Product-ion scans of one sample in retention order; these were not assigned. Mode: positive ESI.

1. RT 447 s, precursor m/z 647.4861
{"peaks": [[647.4876,999],[519.3631,377],[645.4531,335],[645.4990,266],[207.0816,217],[520.3636,172],[335.2108,123],[221.0986,115],[644.5107,97],[173.1114,96],[517.3475,93],[391.2386,82],[644.4445,71],[209.0608,67],[237.0916,61],[411.3552,56],[235.0785,55],[349.2262,55],[392.2418,55],[95.0575,53],[207.1189,53],[252.1469,53],[319.2129,52],[109.0756,51],[363.2134,50],[559.3868,49],[209.1018,47],[251.1149,45],[505.3525,45],[161.1150,42],[473.3528,41],[180.0941,40],[336.2040,40],[211.0415,37],[135.0901,37],[163.1291,37]]}

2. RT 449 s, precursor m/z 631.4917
{"peaks": [[631.4911,999],[629.4749,673],[433.3045,75],[319.2155,56],[375.2456,51],[628.4660,47],[317.1974,44],[207.0836,43],[321.2251,40],[349.2243,40],[123.0911,39],[351.2476,38],[313.2609,30],[335.2105,29],[337.2274,28],[337.2632,27],[434.2961,26],[373.2278,26],[209.0605,25],[353.2584,25],[147.0958,25],[281.0393,24],[315.2183,22],[333.2293,22],[263.1159,21],[338.2339,20],[135.0935,20],[83.0550,19],[212.1462,19],[320.2151,19],[355.0700,19],[109.0723,19],[321.1856,18],[284.9950,18],[376.2470,17],[183.0996,17]]}

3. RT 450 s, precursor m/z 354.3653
{"peaks": [[354.3646,999],[102.0621,100],[88.0441,53],[97.0399,29]]}

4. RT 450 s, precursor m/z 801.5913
{"peaks": [[801.5853,999],[799.5741,623],[277.2043,206],[507.3631,167],[335.2092,138],[279.2216,137],[657.5087,119],[629.4775,108],[275.1870,102],[491.3719,99],[505.3477,97],[798.5671,97],[631.4952,91],[184.0539,81],[155.0826,73],[519.3286,73],[630.4793,72],[783.5792,71],[261.2102,71],[674.4727,69],[161.1093,67],[293.1971,67],[798.6312,67],[627.4597,66],[163.1271,64],[383.2332,63],[95.0556,62],[183.1173,62],[227.1077,62],[489.3426,62],[673.4705,61],[109.0729,60],[111.0509,58],[125.0717,57],[135.0939,56],[153.0676,56]]}

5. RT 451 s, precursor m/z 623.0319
{"peaks": [[623.0320,999],[540.0046,976],[477.9843,349],[558.0143,287],[475.9895,236],[393.9644,225],[455.9833,176],[413.9717,126],[331.9446,120],[415.9662,111],[541.0059,108],[351.9526,92],[289.9314,71],[457.9805,56],[287.9359,54],[353.9474,52],[395.9595,47],[333.9410,47],[373.9580,46],[478.9900,44],[125.9669,40],[352.9342,39],[290.9151,39],[411.9746,38]]}

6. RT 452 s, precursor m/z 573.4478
{"peaks": [[573.4479,999],[317.1984,738],[318.2009,161],[411.3552,95],[282.2678,82],[571.4373,80],[319.2125,43],[473.3563,43],[264.2557,39],[554.5167,38],[283.2686,34],[81.0390,33],[555.5137,31],[536.5056,30],[137.1048,30],[109.0719,29],[570.4549,29],[570.5235,24],[95.0582,23],[299.1895,23],[145.0772,19],[159.0932,19],[83.0542,18],[173.0946,17],[571.2331,17],[163.1270,17],[290.2062,17],[163.0513,16],[221.1034,16],[265.2369,16]]}

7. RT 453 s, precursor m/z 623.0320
{"peaks": [[623.0318,999],[540.0040,927],[477.9846,362],[558.0160,297],[475.9897,209],[455.9839,191],[393.9633,183],[413.9703,148],[415.9669,148],[331.9447,138],[541.0070,102],[351.9501,86],[289.9305,85],[457.9779,70],[395.9588,52],[353.9482,50],[290.9170,46],[287.9373,46],[269.9229,41],[291.9256,40],[373.9551,38],[391.9681,38]]}

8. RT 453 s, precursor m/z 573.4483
{"peaks": [[573.4470,999],[317.1982,578],[318.2022,153],[411.3551,119],[571.4742,51],[319.2102,47],[571.4249,44],[473.3555,43],[412.3605,26],[123.0920,22],[554.5022,19],[570.5591,18],[570.5127,17],[300.2767,17],[195.0817,16],[282.2676,15],[95.0567,12],[133.0769,12],[105.0434,12]]}

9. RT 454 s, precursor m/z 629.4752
{"peaks": [[629.4748,999],[317.1982,136],[627.4903,84],[373.2274,68],[318.1993,33],[374.2270,27],[319.2120,27],[313.2620,26],[411.3564,23],[355.0631,18],[375.2398,14],[207.0819,14],[626.5120,14],[299.0545,14],[356.0623,13],[321.2320,13],[95.0550,13],[335.2485,12],[212.1459,11],[147.0920,10],[71.0539,9],[315.2210,9],[626.4595,9],[377.2204,9],[223.0515,8],[337.2223,8],[137.0335,8],[225.0289,8],[333.2326,8],[375.2106,8],[304.2154,8],[412.3568,8],[303.2185,8]]}

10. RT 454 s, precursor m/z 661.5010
{"peaks": [[661.5020,999],[349.2267,87],[659.5323,78],[659.4695,60],[491.3729,57],[109.0732,56],[405.2589,50],[507.3650,45],[383.2353,40],[658.5150,37],[495.2625,29],[631.4938,29],[487.3338,24],[229.1266,22],[352.3803,21],[350.2251,19],[489.3415,19],[235.1152,18],[433.3250,17],[133.0753,17],[191.0863,15],[123.0908,14],[155.0857,14],[643.4667,14],[533.3833,14],[141.0676,14],[221.1005,14],[313.2654,13],[602.5287,13],[207.0851,13],[149.1089,13],[159.0956,13],[435.3426,13],[496.2691,12],[418.3345,12],[387.3060,12]]}

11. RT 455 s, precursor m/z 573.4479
{"peaks": [[573.4476,999],[317.1982,612],[318.2020,97],[411.3582,61],[319.2121,24],[473.3592,24],[571.4642,21],[571.4319,21],[412.3612,21],[335.2095,13],[195.0818,13],[279.2144,12]]}

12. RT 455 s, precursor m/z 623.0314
{"peaks": [[623.0305,999],[540.0033,895],[477.9853,290],[558.0160,281],[393.9633,197],[475.9901,157],[455.9828,153],[415.9645,113],[413.9701,103],[331.9419,84],[541.0060,83],[351.9507,69],[457.9796,62],[395.9603,44],[289.9309,42]]}

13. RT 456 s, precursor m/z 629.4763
{"peaks": [[629.4758,999],[317.1988,173],[627.4993,94],[373.2250,56],[319.2172,42],[318.2001,38],[355.0614,29],[313.2599,21],[321.2291,19],[207.0808,17],[212.1461,16],[335.2064,13],[356.0641,13],[626.5188,13],[95.0558,13],[266.9883,13],[223.0540,13],[626.4685,12],[351.2466,11],[353.2662,11],[147.0928,11],[277.1993,11],[195.0770,10],[179.0855,10],[375.2417,10],[612.4979,9],[347.2100,9],[221.0931,9],[185.1147,9],[626.5635,8],[163.0898,8],[349.2587,8]]}

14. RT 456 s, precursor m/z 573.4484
{"peaks": [[573.4474,999],[317.1985,612],[318.2034,124],[473.3570,37],[411.3543,36],[319.2122,33],[571.4617,27],[571.5068,23],[299.1878,21],[195.0815,19],[107.0584,13]]}

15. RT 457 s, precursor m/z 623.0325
{"peaks": [[623.0308,999],[540.0043,877],[477.9861,343],[558.0146,286],[393.9628,202],[475.9910,185],[455.9832,136],[413.9697,127],[415.9653,108],[541.0057,107],[331.9449,96],[351.9514,61],[289.9314,49],[457.9807,49],[559.0219,48],[329.9480,47],[287.9359,46],[353.9464,45],[333.9409,41],[290.9152,40]]}

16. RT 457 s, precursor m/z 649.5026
{"peaks": [[519.3611,999],[207.0820,415],[520.3669,385],[649.5008,336],[407.2713,240],[647.4891,160],[631.4916,143],[211.0414,109],[313.2637,97],[632.4980,94],[335.2450,90],[198.0294,83],[223.1140,73],[521.3656,69],[319.2134,68],[507.3572,64],[477.3478,61],[449.3194,59],[497.3227,59],[138.0037,50],[267.1066,50],[253.0893,49],[394.2621,49],[646.5131,48],[408.2754,48],[355.2168,44],[295.1386,43],[139.0127,42],[208.0861,38],[533.3833,33],[261.2097,31],[479.3560,31],[365.2206,31],[435.3082,31],[633.4966,31],[323.1682,30]]}

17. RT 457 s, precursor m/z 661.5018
{"peaks": [[661.5015,999],[349.2257,121],[405.2552,65],[659.4897,58],[507.3619,53],[383.2351,42],[491.3704,42],[109.0738,41],[193.1032,24],[235.1152,23],[350.2267,23],[406.2626,21],[492.3814,20],[237.0966,19],[658.5111,19],[658.5939,18],[508.3707,18],[147.0941,15],[155.0825,15],[658.4772,14],[489.3473,14],[221.1019,14],[195.0820,14],[487.3400,13],[249.0961,12],[641.4539,12],[631.4879,12],[161.1097,11],[179.0475,10],[137.1095,10],[352.3856,10],[473.3556,10],[658.4000,10],[175.1304,9],[313.2616,9],[659.4048,9]]}

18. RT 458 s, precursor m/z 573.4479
{"peaks": [[573.4473,999],[317.1991,561],[318.2028,107],[319.2105,94],[473.3590,30],[411.3537,22],[195.0802,19],[412.3598,18],[571.4917,17],[571.4659,16],[95.0548,13],[571.4346,12],[121.0757,12]]}

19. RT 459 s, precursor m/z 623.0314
{"peaks": [[623.0320,999],[540.0034,821],[477.9858,321],[558.0145,268],[393.9634,177],[475.9896,174],[455.9830,150],[415.9682,129],[413.9707,113],[331.9440,99],[541.0073,81],[351.9509,80],[457.9778,53],[289.9319,47],[290.9161,40],[373.9538,40],[478.9804,37],[309.9420,37],[353.9473,35]]}

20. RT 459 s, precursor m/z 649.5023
{"peaks": [[519.3638,999],[520.3670,332],[649.4993,249],[207.0814,232],[647.4715,122],[631.4896,119],[211.0405,106],[407.2696,99],[355.2125,68],[497.3208,63],[223.1143,58],[335.2462,55],[198.0308,48],[263.1145,48],[408.2731,46],[632.4932,46],[138.0043,45],[295.1405,45],[521.3716,43],[319.2137,41],[507.3655,41],[337.2224,39],[279.2188,38],[449.3171,37],[335.1367,37],[477.3459,37],[313.2653,35],[253.0903,34],[646.5133,34],[208.0871,31],[278.2318,30],[221.0967,28],[478.3498,27],[393.2546,26],[237.0920,26],[633.4927,25]]}

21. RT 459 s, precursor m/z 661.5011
{"peaks": [[661.5012,999],[349.2270,159],[491.3694,109],[405.2557,96],[659.4862,89],[659.5180,84],[383.2359,79],[109.0753,50],[507.3617,43],[406.2596,41],[658.5150,41],[237.0948,34],[350.2259,30],[489.3559,29],[399.3220,28],[221.0953,28],[249.0941,28],[121.0741,26],[193.1013,24],[229.1276,23],[235.1151,22],[95.0564,22],[384.2362,21],[492.3748,20],[487.3413,20],[155.0862,20],[407.2393,20],[119.0597,19],[508.3650,18],[153.0682,17],[173.0985,17],[352.3855,16],[179.0903,16],[123.0578,16],[133.0779,15],[631.4876,15]]}

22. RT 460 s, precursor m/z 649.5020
{"peaks": [[519.3624,999],[520.3657,358],[207.0814,270],[497.3242,107],[521.3706,78],[647.4679,76],[355.2136,75],[407.2737,70],[223.1128,63],[647.5180,63],[319.2126,60],[631.4931,55],[211.0418,52],[263.1123,51],[646.5139,49],[632.4970,46],[507.3647,41],[369.2191,38],[313.2628,38],[468.3582,38],[394.2624,32],[335.1364,31],[335.2442,29],[517.3837,26],[149.1093,26],[177.1058,24],[138.0049,22],[224.1162,22],[208.0854,22],[477.3533,22]]}

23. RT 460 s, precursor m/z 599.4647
{"peaks": [[599.4643,999],[317.1980,563],[319.2145,151],[597.5048,134],[321.2284,105],[596.6035,96],[311.2843,85],[318.2023,76],[312.3152,68],[597.4384,64],[597.5996,54],[95.0558,49],[195.0818,46],[499.3808,41],[340.3478,41],[283.2498,38],[320.2147,37],[410.3417,36],[305.2305,35],[596.4771,33],[300.1905,32],[427.3661,27],[585.4902,27],[322.2365,26],[275.2602,25],[279.1060,25]]}

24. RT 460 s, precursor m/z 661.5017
{"peaks": [[661.5012,999],[659.5226,169],[349.2275,136],[491.3694,109],[109.0735,102],[405.2550,93],[383.2363,87],[659.4669,87],[492.3760,63],[221.1003,58],[173.0962,56],[507.3640,53],[658.5131,52],[193.1002,50],[489.3494,38],[658.5621,37],[551.3286,34],[95.0553,34],[119.0588,28],[350.2267,27],[417.3228,26],[263.2225,26],[303.2139,26],[306.2310,26],[235.1143,25],[249.0971,25],[508.3610,24],[406.2484,23],[222.1047,23],[145.0772,22],[351.2340,22],[384.2426,22],[110.0778,21],[131.0617,21],[356.3787,21],[155.0862,20]]}

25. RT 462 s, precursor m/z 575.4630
{"peaks": [[575.4649,999],[319.2144,367],[573.4477,275],[317.1986,167],[320.2169,94],[318.2007,33],[109.0743,31],[263.2226,17],[572.4775,16],[572.5278,15],[124.0615,14],[292.2163,13],[133.0776,13],[121.0765,12],[277.2070,12],[293.2191,11],[321.2227,11],[69.0365,10],[573.3599,10],[213.0753,9],[303.2209,9],[123.0949,9],[515.4393,9],[173.0960,9]]}

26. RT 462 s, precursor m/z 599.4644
{"peaks": [[599.4630,999],[317.1997,393],[319.2134,317],[597.5070,213],[318.2002,145],[596.5977,103],[321.2304,92],[320.2191,85],[312.3176,73],[109.0729,66],[311.2820,64],[596.4857,54],[583.5041,46],[597.6051,43],[597.3694,43],[500.3754,41],[179.0921,40],[340.3453,39],[97.0726,35],[322.2299,35],[558.0323,30],[151.0873,29],[149.0739,29],[315.1839,28]]}

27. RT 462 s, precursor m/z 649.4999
{"peaks": [[519.3623,999],[520.3668,312],[207.0820,231],[495.2631,166],[647.5167,157],[647.4888,146],[355.2167,135],[551.3303,110],[646.5242,93],[497.3215,90],[469.3653,88],[319.2133,87],[407.2669,79],[646.4731,71],[468.3486,68],[263.1099,65],[552.3306,64],[439.2014,59],[607.3874,58],[632.5043,57],[155.0844,55],[177.1060,53],[521.3684,52],[313.2680,51],[109.0732,50],[208.0869,45],[354.2066,45],[165.0685,45],[193.0995,42],[260.2215,40],[606.4474,39],[337.2644,39],[450.3759,38],[647.3475,38],[518.3772,37],[517.3918,37]]}

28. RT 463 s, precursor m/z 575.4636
{"peaks": [[575.4624,999],[319.2144,476],[573.4462,108],[320.2162,90],[317.1967,60],[97.0725,19],[572.5115,19],[149.1090,14],[292.2154,14],[572.4391,14],[107.0588,11],[175.1279,11],[109.0742,10],[573.2931,10],[119.0587,10],[83.0543,10],[165.0684,10]]}

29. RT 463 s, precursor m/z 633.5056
{"peaks": [[631.4914,999],[633.5058,783],[319.2135,64],[630.3768,63],[321.2290,41],[631.3821,38],[375.2461,27],[313.2622,24],[377.2584,20]]}

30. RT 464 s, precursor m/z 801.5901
{"peaks": [[801.5893,999],[799.5738,236],[507.3697,84],[335.2106,76],[629.4716,75],[545.3436,72],[633.5092,71],[630.4764,64],[491.3760,64],[229.1264,63],[109.0735,58],[505.3377,58],[631.4981,55],[184.0563,53],[489.3514,53],[183.1191,51],[505.3906,48],[121.0743,46],[227.1135,46],[277.2041,46],[279.2242,41],[784.5812,41],[506.3489,39],[275.1890,39],[508.3646,36],[81.0384,35],[503.3674,33],[615.5017,32],[263.2214,32],[546.3425,32],[783.5892,32],[519.3670,31],[155.0843,31],[675.4440,30],[169.1380,29],[163.0889,29]]}

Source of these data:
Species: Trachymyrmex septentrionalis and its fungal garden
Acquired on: impact HD
Study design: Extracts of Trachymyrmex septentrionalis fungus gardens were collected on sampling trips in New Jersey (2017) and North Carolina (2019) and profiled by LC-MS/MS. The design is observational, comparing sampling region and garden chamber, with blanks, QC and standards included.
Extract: dichloromethane:methanol 2:1
Chamber: top
Latitude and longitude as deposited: 39.71 N, 74.56 W
Material: fungus garden
Project: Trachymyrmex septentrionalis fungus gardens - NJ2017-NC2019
